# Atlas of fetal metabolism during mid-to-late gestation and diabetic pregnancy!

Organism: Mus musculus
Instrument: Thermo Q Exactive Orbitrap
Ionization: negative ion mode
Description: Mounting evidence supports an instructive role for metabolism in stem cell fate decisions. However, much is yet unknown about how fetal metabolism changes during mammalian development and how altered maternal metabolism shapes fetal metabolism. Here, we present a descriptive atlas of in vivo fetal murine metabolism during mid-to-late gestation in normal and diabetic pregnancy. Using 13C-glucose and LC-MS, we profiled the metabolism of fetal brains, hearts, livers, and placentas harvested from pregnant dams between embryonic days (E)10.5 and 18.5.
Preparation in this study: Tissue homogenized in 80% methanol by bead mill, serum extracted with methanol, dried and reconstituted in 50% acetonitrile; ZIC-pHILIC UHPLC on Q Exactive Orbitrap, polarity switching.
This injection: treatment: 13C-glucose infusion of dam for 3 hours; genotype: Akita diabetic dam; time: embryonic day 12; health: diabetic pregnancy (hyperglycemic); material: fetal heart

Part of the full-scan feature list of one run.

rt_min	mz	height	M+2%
18.46	182.954	1.2e5	-
18.46	122.969	7.8e4	-
18.46	204.969	5.9e4	-
18.46	166.978	5.2e4	-
18.46	84.989	4.6e4	-
18.46	131.966	4.4e4	-
18.46	115.000	4.2e4	-
18.46	183.982	4.1e4	-
18.46	162.980	3.5e4	-
18.46	188.949	3.1e4	-
18.46	205.005	2.6e4	-
18.46	270.977	2.6e4	-
18.46	165.013	2.6e4	-
18.46	383.887	2.3e4	-
18.52	100.981	6.9e4	-
18.52	852.710	4.2e4	-
18.52	715.750	2.9e4	-
18.57	355.871	2.2e5	-
18.57	375.867	1.8e5	-
18.57	840.695	1.5e5	-
18.57	620.780	1.3e5	-
18.57	734.731	1.2e5	-
18.57	567.798	1.1e5	-
18.57	673.762	9.8e4	-
18.57	726.744	9.3e4	-
18.57	587.794	8.8e4	-
18.57	101.011	8.8e4	-
18.57	946.659	8.6e4	-
18.57	779.726	7.4e4	-
18.57	662.771	6.1e4	-
18.57	100.976	2.2e4	-
18.57	103.013	1.9e4	-
18.63	456.832	2.3e5	-
18.63	628.767	2.0e5	-
18.63	522.803	1.9e5	-
18.63	383.854	1.1e5	-
18.63	562.796	8.6e4	-
18.63	183.028	6.5e4	-
18.63	500.822	6.3e4	-
18.63	394.858	4.6e4	-
18.63	312.874	4.2e4	-
18.63	328.886	3.2e4	-
18.63	278.928	3.0e4	-
18.63	418.837	2.9e4	-
18.69	288.894	1.9e5	-
18.69	472.806	1.4e5	-
18.69	538.777	1.3e5	-
18.69	146.985	1.0e5	-
18.69	516.795	6.7e4	-
18.69	212.956	6.5e4	-
18.69	293.897	3.9e4	-
18.69	253.905	3.0e4	-
18.69	352.866	2.5e4	-
18.75	554.751	1.1e5	-
18.75	488.780	9.1e4	-
18.75	532.769	8.0e4	-
18.75	450.786	5.1e4	-
18.75	782.653	4.7e4	-
18.75	388.850	4.3e4	-
18.75	184.932	4.3e4	-
18.75	266.912	4.0e4	-
18.75	368.840	3.6e4	-
18.75	344.860	3.0e4	-
18.75	488.806	2.3e4	-
18.75	282.902	1.8e4	-
18.81	382.816	2.0e5	-
18.81	187.933	1.1e5	-
18.81	548.743	7.5e4	-
18.81	570.725	7.2e4	-
18.81	504.754	6.0e4	-
18.81	216.929	4.3e4	-
18.81	182.996	3.8e4	-
18.81	182.981	3.7e4	-
18.81	708.636	3.1e4	-
18.81	814.601	2.7e4	-
18.81	572.723	2.6e4	-
18.81	366.868	2.5e4	-
18.81	626.689	1.8e4	-
18.86	464.761	2.0e5	-
18.86	116.945	1.4e5	-
18.86	178.932	1.2e5	-
18.86	161.956	1.2e5	-
18.86	202.938	9.1e4	-
18.86	564.717	8.2e4	-
18.86	328.848	7.3e4	-
18.86	586.699	6.9e4	-
18.86	426.806	6.6e4	-
18.86	466.759	6.4e4	-
18.86	158.948	6.3e4	-
18.86	125.003	6.0e4	-
18.86	269.879	5.3e4	-
18.86	384.814	5.2e4	-
18.86	692.663	4.6e4	-
18.86	306.866	4.5e4	-
18.86	72.962	4.5e4	-
18.86	160.925	4.3e4	-
18.86	648.699	4.0e4	-
18.86	520.727	3.9e4	-
18.86	138.921	3.9e4	-
18.86	72.974	3.6e4	-
